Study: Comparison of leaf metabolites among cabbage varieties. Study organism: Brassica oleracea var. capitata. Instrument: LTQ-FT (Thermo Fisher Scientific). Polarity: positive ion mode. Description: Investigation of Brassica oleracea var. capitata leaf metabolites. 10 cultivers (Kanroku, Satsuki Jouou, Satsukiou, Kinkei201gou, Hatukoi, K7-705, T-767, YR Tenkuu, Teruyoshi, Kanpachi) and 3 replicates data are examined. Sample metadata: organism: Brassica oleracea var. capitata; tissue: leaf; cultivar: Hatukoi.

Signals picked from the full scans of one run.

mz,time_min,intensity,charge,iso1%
712.465,46.62,9.4e3,-,-
519.139,46.62,9.4e3,-,-
713.503,46.65,2.1e4,-,-
684.468,46.65,1.1e4,-,-
540.597,46.65,7.6e3,-,-
381.035,46.68,4.4e4,-,-
253.086,46.68,1.5e4,-,-
685.466,46.68,1.5e4,-,-
1320.771,46.68,1.3e4,-,-
871.575,46.68,1.3e4,-,-
1124.537,46.68,1.1e4,-,-
1102.775,46.68,8.5e3,-,-
850.545,46.72,9.4e3,-,-
266.232,46.75,2.3e4,-,-
1296.773,46.75,9.0e3,-,-
376.051,46.75,8.4e3,-,-
1121.732,46.78,1.7e4,-,-
683.450,46.78,8.1e3,-,-
647.391,46.78,7.6e3,-,-
782.569,46.82,9.9e3,-,-
397.383,46.85,8.3e3,-,-
609.269,46.88,1.9e4,-,-
537.149,46.88,1.5e4,-,-
1140.572,46.88,9.6e3,-,-
1124.798,46.88,8.0e3,-,-
824.545,46.92,1.9e4,-,-
1118.765,46.92,1.5e4,-,-
1153.656,46.92,1.4e4,-,-
673.480,46.92,1.3e4,-,-
576.506,46.92,8.9e3,-,-
1370.961,46.92,8.5e3,1,70
685.426,46.92,8.1e3,-,-
382.029,46.95,3.6e4,-,-
784.586,46.95,2.7e4,1,47
376.021,46.95,2.1e4,-,-
378.018,46.95,1.5e4,-,-
715.455,46.95,1.4e4,-,-
724.459,46.95,9.2e3,-,-
712.488,46.95,8.6e3,-,-
1118.795,46.95,8.4e3,-,-
1152.651,46.98,1.2e4,2,125
630.190,47.01,1.3e4,-,-
612.208,47.01,1.1e4,-,-
683.465,47.04,2.0e4,-,-
377.032,47.04,1.6e4,-,-
728.488,47.04,7.9e3,-,-
811.904,47.08,8.6e3,-,-
610.307,47.08,8.4e3,-,-
545.945,47.11,9.3e3,-,-
709.497,47.11,7.6e3,-,-
1124.722,47.14,2.8e4,-,-
1101.633,47.14,1.7e4,-,-
470.357,47.14,1.4e4,-,-
1146.754,47.14,1.3e4,-,-
690.507,47.14,9.9e3,-,-
825.548,47.14,9.2e3,-,-
235.174,47.17,1.3e4,-,-
850.544,47.17,1.1e4,-,-
696.468,47.17,1.1e4,-,-
377.047,47.17,1.0e4,-,-
1020.755,47.20,1.3e4,-,-
311.995,47.20,1.1e4,-,-
1140.581,47.20,9.3e3,-,-
641.271,47.24,1.4e4,-,-
1062.508,47.24,1.4e4,-,-
327.271,47.27,2.3e4,-,-
762.529,47.27,8.0e3,-,-
621.271,47.30,1.1e4,-,-
235.165,47.30,1.0e4,-,-
576.507,47.33,1.2e4,-,-
669.449,47.33,1.2e4,-,-
756.539,47.33,1.1e4,-,-
1371.965,47.33,1.0e4,-,-
223.494,47.33,1.0e4,-,-
480.157,47.33,9.6e3,-,-
555.175,47.36,1.9e4,-,-
556.173,47.36,1.6e4,-,-
707.492,47.36,7.8e3,-,-
379.045,47.40,1.2e4,-,-
309.997,47.43,2.7e4,-,-
378.018,47.43,1.4e4,-,-
345.282,47.43,1.4e4,-,-
810.939,47.43,1.0e4,-,-
545.944,47.43,1.0e4,-,-
723.437,47.43,9.7e3,-,-
469.354,47.46,3.3e4,-,-
308.000,47.46,3.1e4,-,-
425.266,47.46,1.6e4,-,-
376.022,47.46,1.4e4,-,-
630.191,47.46,1.2e4,-,-
253.086,47.46,1.0e4,-,-
1139.695,47.46,9.0e3,-,-
600.506,47.46,8.5e3,-,-
327.271,47.49,3.1e4,-,-
742.539,47.49,1.7e4,-,-
825.547,47.53,1.3e4,-,-
519.138,47.53,1.1e4,-,-
711.482,47.56,1.1e4,-,-
609.269,47.59,1.8e4,-,-
380.041,47.59,1.8e4,-,-
